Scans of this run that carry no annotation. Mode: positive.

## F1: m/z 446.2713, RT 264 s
- Top [60-100%]: 103.0753,117.0912,161.1134
- High [25-60%]: 89.0586,104.0791,133.0627,147.0709,147.1010,177.1054,180.1104,189.0380,208.1455,227.1031,235.1492,251.9280,286.1454,310.1179,311.8853,314.8507,329.1974,344.8075,352.7990,413.8250,429.2213
- Mid [5-25%]: 156.0912,410.8230,417.9707

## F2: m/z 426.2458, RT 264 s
- Top [60-100%]: 426.2490
- High [25-60%]: 143.1027,180.1032,254.1701,270.9202,330.8959,342.8406,370.8190,398.8643,404.8365
- Mid [5-25%]: 103.0745,117.0874,182.0166,189.0379,281.1953,290.8977,325.2232,326.8126,333.9320,335.9628,350.8207,356.0079,360.3581,370.0653,377.2558,403.2251,406.8943,424.2798,424.3126
- Low [0-5%]: 356.2435,423.2446

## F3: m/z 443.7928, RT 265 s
- Top [60-100%]: 103.0745,147.0992
- High [25-60%]: 87.0456,117.0922,133.0852,148.1019,151.0750,161.1156,175.1326,184.0755,208.9641,229.0842,253.1472,260.1667,275.1554,277.0913,314.8434,328.1179,342.3714,358.3164,359.1878,385.2246,388.8925,406.2247,418.8157,426.2161,435.8397,437.2728,439.2206
- Mid [5-25%]: 417.0641,442.2510

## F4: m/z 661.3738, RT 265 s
- Top [60-100%]: 103.0742,157.0827,659.4052
- High [25-60%]: 104.0758,130.0918,147.0977,212.1432,221.1475,231.0237,241.0310,314.8620,390.8716,403.1762,434.0445,475.9688,505.7683,517.6741,534.7883,551.2999,563.0308,598.7781,658.5731,658.9115,659.3334
- Mid [5-25%]: 89.0643,117.1226,366.1041,415.2626,475.3203,556.8541,595.2512,602.9743,611.3628,622.9713,657.3998

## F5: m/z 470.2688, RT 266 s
- Top [60-100%]: 470.2756
- Mid [5-25%]: 95.0480,101.0643,103.0774,104.0795,117.0945,133.0880,147.1049,148.0972,202.1174,209.1189,213.0076,216.1329,231.1373,232.1239,233.0734,235.1435,241.1390,320.1137,329.1997,334.3281,337.1258,344.8274,348.8715,403.2331,421.2535,425.1629,431.7386,446.8540,449.2544,465.2712

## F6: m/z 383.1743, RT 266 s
- Top [60-100%]: 189.1626,226.1378,285.8622,295.1132,356.1360,369.8970
- High [25-60%]: 185.0490,219.0571,283.1489,336.8846,359.2437,365.2515,368.8774
- Mid [5-25%]: 322.8976,356.9731

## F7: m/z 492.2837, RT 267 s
- Top [60-100%]: 492.2872
- Mid [5-25%]: 103.0742,117.0884,133.0851,147.1033,161.1146,175.1331,177.1135,199.0907,202.1239,221.1384,225.1773,251.0747,282.1713,283.1610,285.1714,301.9066,315.1740,327.8223,339.8671,345.1787,359.0515,359.2029,391.1901,399.1477,404.2390,404.8483,418.2615,447.2470,447.8557,476.1490,477.2594,489.2822,489.7841,490.2951,490.3446

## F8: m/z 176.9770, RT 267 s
- Top [60-100%]: 176.9776
- High [25-60%]: 158.9692
- Mid [5-25%]: 140.9553,141.9558,159.9641,163.7996,174.9840

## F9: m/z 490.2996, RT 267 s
- Top [60-100%]: 103.0747,133.0834
- High [25-60%]: 104.0801,129.0939,131.0753,147.1023,161.1174,177.1134,191.1249,200.1084,207.0521,221.1327,227.1220,349.1538,380.1792,431.5204
- Mid [5-25%]: 89.0558,118.0902,186.1021,190.1647,202.1112,221.0668,235.0168,305.1575,320.2009,375.1989,400.1760,419.2403,427.1624,459.8243,472.5508

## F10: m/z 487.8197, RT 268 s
- Top [60-100%]: 103.0782,117.0895,133.0847
- High [25-60%]: 103.1184,131.0697,147.1034,148.1061,149.1070,159.0683,161.1117,173.0943,184.0399,187.1073,209.1257,217.1196,249.1789,253.1586,269.9218,271.1248,290.1831,303.1494,306.8198,334.3710,368.8859,371.2299,393.9711,395.4713,398.2297,420.3201,444.7376,461.3027,461.7350,467.3188,467.8602,468.7337,484.9261

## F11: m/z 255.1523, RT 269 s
- Top [60-100%]: 195.1366
- High [25-60%]: 239.1455,240.1494
- Mid [5-25%]: 127.0700,137.0917,137.1339,139.0802,163.1073,191.1443,193.1580,196.1455,209.1528,217.9391,223.9260,236.9439,241.2399,241.9659,244.9512,253.1441
- Low [0-5%]: 215.1032

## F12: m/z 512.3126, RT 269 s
- Top [60-100%]: 103.0759,147.1015
- High [25-60%]: 117.0861,133.0850,158.0886,498.4970,498.5995,507.5023
- Mid [5-25%]: 87.0461,89.0628,155.1057,178.1127,184.1206,231.1399,266.9243,277.9189,293.0719,307.0338,314.8521,316.1968,319.1577,331.8563,333.4087,341.2246,378.9532,429.2748,436.2700,442.1591,446.4362,450.0695,465.2658,472.5080,474.8950,475.7929,496.8025,509.2578

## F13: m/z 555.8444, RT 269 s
- Top [60-100%]: 103.0746,147.1009,555.8392
- High [25-60%]: 89.0579,104.0803,133.0855,177.1092,442.8267
- Mid [5-25%]: 117.0877,129.0889,151.0842,155.0647,177.1436,191.1194,223.1457,239.1629,251.1742,252.9949,291.1170,339.2224,340.2482,363.1977,364.1705,366.8700,377.0164,398.2414,398.2759,407.2261,414.9491,416.2519,432.1683,465.7985,494.4886,523.9143,537.8075,553.3798

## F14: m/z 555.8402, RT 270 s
- Top [60-100%]: 103.0744,147.1009,555.8441
- High [25-60%]: 117.0913
- Mid [5-25%]: 85.0623,129.0880,133.0843,161.1096,161.1423,164.1242,173.1195,178.1190,188.1243,191.1229,194.1160,198.0993,202.1180,221.1341,223.1812,249.1712,253.1603,277.0927,281.8860,282.1980,294.8635,339.3909,352.9776,388.8356,407.2255,413.8307,465.8154,503.2979,508.7387,523.3250,523.7794,553.3626

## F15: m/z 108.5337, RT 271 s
- Top [60-100%]: 89.9643,95.0277
- Mid [5-25%]: 90.0223

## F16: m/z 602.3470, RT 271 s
- Top [60-100%]: 103.0746,599.8801
- High [25-60%]: 265.1653,599.3491,600.3790
- Mid [5-25%]: 133.0836,147.1000,175.1027,176.1163,177.1057,191.1276,195.1173,221.1393,233.1692,235.1532,265.1154,308.9171,321.1675,333.3866,363.2177,382.1422,385.2717,401.8250,403.9333,423.9655,425.9367,451.9254,478.0168,487.2052,507.9050,538.9788,558.7664,565.3231,566.0814,570.7682,597.3422

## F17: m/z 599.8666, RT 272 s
- Top [60-100%]: 103.0740
- High [25-60%]: 147.1015,599.8728
- Mid [5-25%]: 117.0927,133.0829,159.0328,161.1126,193.1301,219.1234,226.1473,266.1826,285.1636,319.1959,323.2174,328.8616,347.2152,367.2212,369.8902,384.2501,398.2424,417.0522,429.2874,448.3229,451.8573,463.2180,479.1370,495.2347,506.8273,532.0566,532.2999,533.1140,580.3344,592.3762,597.3950

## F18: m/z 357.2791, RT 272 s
- Top [60-100%]: 357.2834
- Mid [5-25%]: 127.0815,158.0920,159.0919,175.1170,183.1681,200.2075,298.2284,301.8616,331.2111,340.2527
- Low [0-5%]: 76.9710,110.0988,112.0817,238.8710,241.2342,253.1799,298.1847,309.9114,311.9820,321.9531,323.0726,329.8893,339.2226,339.2794,354.9430

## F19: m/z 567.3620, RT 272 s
- Top [60-100%]: 103.0756
- High [25-60%]: 117.0882,131.1064,133.0807
- Mid [5-25%]: 146.0829,177.0500,177.1075,191.1213,212.0691,222.1390,224.1270,253.1824,279.1801,297.1928,319.2186,323.1320,328.0184,346.2014,373.0117,377.2090,421.3368,427.3302,434.8263,436.8244,450.8412,486.7787,505.2903,515.0326,521.7895,545.0302,549.3441,556.8454,557.0248,564.2598,564.8100,565.3270

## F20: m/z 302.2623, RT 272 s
- Top [60-100%]: 266.2458
- High [25-60%]: 284.2602
- Mid [5-25%]: 90.1021,95.0819,207.0029,222.9227,223.2048,236.2488,237.2710,248.2383,249.2187,253.0380,254.2368,264.2285,266.3121,267.2500,269.9158,272.9248,284.0944,284.1753,285.2686,302.2652
- Low [0-5%]: 183.1656,250.2270,266.9278,266.9560

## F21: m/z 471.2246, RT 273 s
- Top [60-100%]: 261.8748,331.1045,351.4162,407.2365,417.3278,450.8596,455.9866,468.2626,468.9572,469.1826
- High [25-60%]: 177.1092,227.1220,246.9875,249.1074,307.1620,378.1549,413.2619,421.8453,433.7057,434.3324,446.8356,453.7081,460.8277
- Mid [5-25%]: 316.2395,368.8162,389.2804,406.8444,454.7734,462.9116

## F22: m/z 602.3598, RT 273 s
- Top [60-100%]: 602.3594
- Mid [5-25%]: 103.0792,108.9596,118.0967,133.0899,147.1020,175.1315,177.1155,212.1386,256.8769,263.1806,272.9126,306.1513,333.2535,335.0636,342.8245,364.8564,366.2581,385.2357,410.8234,427.1755,448.9658,459.8454,506.3183,520.8546,533.8765,541.4975,549.3370,570.7896,572.9365,580.7782,581.7440,582.5107,587.3049,599.8804,600.3823

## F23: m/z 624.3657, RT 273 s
- Top [60-100%]: 624.3690
- High [25-60%]: 147.1001,621.8856,622.0280,622.3883
- Mid [5-25%]: 103.0749,119.0944,133.0898,147.0512,148.1055,158.9906,175.0976,177.1121,191.1262,215.9290,249.1706,259.1616,261.1488,279.7203,327.2023,342.2180,351.8643,401.3457,427.8475,455.9968,458.8535,461.8464,463.3124,469.2943,492.8068,493.9744,523.2542,523.2861,527.7914,586.3208,617.9205

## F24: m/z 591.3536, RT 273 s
- Top [60-100%]: 103.0768,117.0878,589.3124
- High [25-60%]: 89.0496,136.0908,163.1170,177.0068,177.1098,180.1552,203.1142,253.1613,257.1445,267.1966,303.9023,313.1332,332.2006,336.1783,341.2262,355.1590,360.8369,361.0804,371.2078,402.9679,422.7636,433.8136,480.2497,480.2919,485.1814,500.5764,526.1464,533.8107,544.2734,547.7764,551.0084,570.3469,573.7777

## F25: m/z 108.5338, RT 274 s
- Top [60-100%]: 98.5132
- High [25-60%]: 79.0182,89.5025
- Mid [5-25%]: 90.5245,97.0267,97.5120

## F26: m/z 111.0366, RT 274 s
- Top [60-100%]: 79.0178,88.0233,90.0101,91.0251,92.9406,96.0104,99.0156
- High [25-60%]: 100.0316,108.9475
- Mid [5-25%]: 79.9087,88.0889,93.0026,100.8905,111.0386

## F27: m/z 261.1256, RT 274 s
- Top [60-100%]: 149.0079,198.1790,230.9260,230.9677,240.2264
- High [25-60%]: 165.1285

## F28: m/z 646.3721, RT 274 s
- Top [60-100%]: 103.0751,643.9008
- High [25-60%]: 101.0880,131.1080,133.0848,161.1143,177.1155,191.1284,193.1158,263.1515,283.1689,318.2156,341.2164,361.2185,458.9345,471.7936,475.8635,485.2259,495.2690,505.3112,525.6920,607.4246,615.0121,626.8137,635.8898,640.7098,643.4036,643.9407,644.4113
- Mid [5-25%]: 147.1060,304.8615,342.2122,343.2567,427.8354,504.2118,644.0157

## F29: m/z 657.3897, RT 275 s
- Top [60-100%]: 103.0736,117.0888
- High [25-60%]: 131.1095,134.0884,147.1001,297.1896,328.2357,335.8127,374.8053,380.8394,395.8430,398.8532,403.6866,409.1958,429.8672,483.9057,485.9638,516.7772,539.5441,554.8439,580.1315,585.0070,597.7292,624.8710,641.7401
- Mid [5-25%]: 132.0718,270.1949,423.8235,444.7989,524.7737,549.2758,552.3306,573.7487,595.3212,600.1171,607.3577

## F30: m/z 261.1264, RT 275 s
- Top [60-100%]: 261.1300
- Mid [5-25%]: 96.0904,177.9560,183.1285,185.0074,192.1247,201.1348,213.9426,217.9692,224.1208,231.1246,240.1324,240.2312,241.1563,241.9388,242.2332,249.1345,250.1331,257.9156,258.1320
- Low [0-5%]: 188.9727,194.9579,199.0419,230.9289,231.0107,236.9133

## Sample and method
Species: Homo sapiens
Instrument: maXis
Preparation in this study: Skin swabbed with moist swab (50% ethanol), extracted in ethanol-water 1:1, internal standards sulfadimethoxine and sulfachloropyridazine; reverse phase C18, ESI positive, maXis QTOF.
Material: facial skin swab
Method: C18 reverse phase, ESI positive, maXis
Extract: ethanol-water 1:1
Clinical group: healthy
Data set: Shiseido skin samples
Keywords: skin, beauty products
